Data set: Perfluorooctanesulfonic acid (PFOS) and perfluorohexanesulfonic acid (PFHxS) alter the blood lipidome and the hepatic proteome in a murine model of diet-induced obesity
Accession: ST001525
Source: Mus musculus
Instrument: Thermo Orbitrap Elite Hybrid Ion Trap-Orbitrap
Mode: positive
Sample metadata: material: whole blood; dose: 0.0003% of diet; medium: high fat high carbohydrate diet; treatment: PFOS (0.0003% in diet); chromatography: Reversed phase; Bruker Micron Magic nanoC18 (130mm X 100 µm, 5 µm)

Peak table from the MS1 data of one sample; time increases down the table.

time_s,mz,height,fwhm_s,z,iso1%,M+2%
1438,824.484,8.6e3,13,1,38,8
1438,421.260,6.4e3,13,2,42,-
1438,653.335,4.2e3,15,-,-,-
1438,631.353,4.1e3,15,1,32,-
1438,587.327,4.0e3,13,1,20,-
1438,675.379,3.7e3,15,1,37,-
1438,697.361,3.6e3,13,1,33,-
1438,609.309,3.5e3,13,1,33,-
1438,574.242,1.9e3,38,2,49,-
1438,560.773,1.9e3,26,2,43,-
1438,569.287,1.2e3,28,-,-,-
1438,563.251,9.2e2,18,-,-,-
1438,693.409,9.1e2,19,-,-,-
1438,396.130,9.0e2,33,-,-,-
1442,430.888,1.2e4,20,1,13,87
1442,428.891,6.3e3,18,-,-,-
1442,452.870,4.3e3,14,-,-,-
1442,434.882,4.0e3,18,-,-,-
1442,454.867,3.4e3,14,-,-,-
1442,450.873,2.4e3,14,-,-,-
1442,456.864,1.9e3,10,-,-,-
1442,395.226,1.7e3,18,-,-,-
1442,620.872,9.4e2,35,-,-,-
1442,411.235,9.1e2,62,-,-,-
1442,356.279,8.0e2,62,-,-,-
1445,464.143,8.2e3,1226,-,-,-
1445,784.490,4.1e3,17,1,28,-
1445,384.235,3.2e3,12,-,-,-
1445,392.749,2.9e3,12,-,-,-
1445,558.296,2.0e3,23,2,45,-
1445,780.459,1.9e3,17,-,-,-
1445,549.782,1.3e3,24,2,95,-
1445,403.740,1.1e3,13,-,-,-
1445,403.209,9.2e2,18,-,-,-
1447,406.217,1.8e3,17,-,-,-
1447,657.367,1.2e3,24,-,-,-
1447,785.414,1.2e3,87,-,-,-
1447,847.451,1.1e3,75,-,-,-
1447,477.184,8.8e2,20,-,-,-
1447,652.411,8.1e2,40,-,-,-
1450,597.133,8.9e2,158,-,-,-
1450,384.207,8.1e2,31,-,-,-
1455,540.330,1.1e4,16,2,51,-
1455,391.209,6.2e3,32,-,-,-
1455,542.277,5.5e3,16,2,56,-
1455,698.255,9.4e2,101,-,-,-
1458,582.786,2.0e3,47,-,-,-
1458,580.309,1.8e3,56,2,59,-
1458,374.102,9.0e2,79,-,-,-
1460,434.759,9.5e3,18,2,43,-
1460,563.282,2.0e3,44,2,57,-
1460,574.273,8.8e2,32,-,-,-
1463,426.246,8.5e3,14,2,41,-
1463,437.237,5.0e3,18,-,-,-
1463,448.228,4.8e3,17,2,53,-
1463,445.750,4.7e3,14,2,36,-
1463,443.273,3.4e3,14,2,37,-
1463,868.511,2.5e3,22,-,-,-
1463,596.255,1.4e3,21,2,50,-
1463,851.484,1.2e3,21,-,-,-
1465,381.188,2.5e3,167,-,-,-
1465,571.795,2.0e3,42,2,64,-
1465,591.300,1.3e3,44,-,-,-
1465,583.288,1.3e3,50,-,-,-
1468,414.762,2.5e3,14,-,-,-
1468,406.249,2.2e3,14,2,47,-
1468,428.230,1.7e3,10,-,-,-
1468,425.753,9.7e2,13,-,-,-
1471,431.225,3.8e3,11,-,-,-
1471,635.385,1.1e3,15,-,-,-
1473,564.290,6.5e3,17,2,53,-
1473,360.033,2.3e3,58,-,-,-
1473,869.495,1.9e3,73,-,-,-
1473,914.525,1.0e3,34,-,-,-
1473,381.152,9.5e2,17,-,-,-
1477,382.015,1.5e3,45,-,-,-
1478,456.864,1.0e3,19,-,-,-
1478,464.150,8.2e2,59,-,-,-
1480,467.764,3.8e3,16,2,54,-
1480,604.799,3.6e3,34,2,46,-
1480,452.870,3.0e3,11,-,-,-
1480,613.313,2.7e3,34,2,57,-
1480,602.823,2.1e3,21,-,-,-
1480,615.790,2.0e3,21,2,49,-
1480,618.268,1.9e3,35,2,65,-
1480,610.835,1.4e3,33,-,-,-
1482,456.772,8.9e3,12,2,38,-
1482,448.259,7.2e3,12,2,38,-
1482,470.241,5.0e3,11,2,42,-
1482,459.250,3.8e3,10,2,52,-
1482,465.286,3.1e3,16,2,55,-
1482,593.809,2.7e3,32,2,65,-
1482,585.296,2.4e3,35,2,64,-
1482,365.193,1.5e3,177,-,-,-
1482,467.233,1.3e3,8,-,-,-
1482,615.260,1.1e3,16,-,-,-
1482,912.537,8.3e2,11,-,-,-
1484,537.858,8.0e2,78,-,-,-
1487,594.289,1.3e3,12,-,-,-
1489,586.303,5.9e3,19,2,74,-
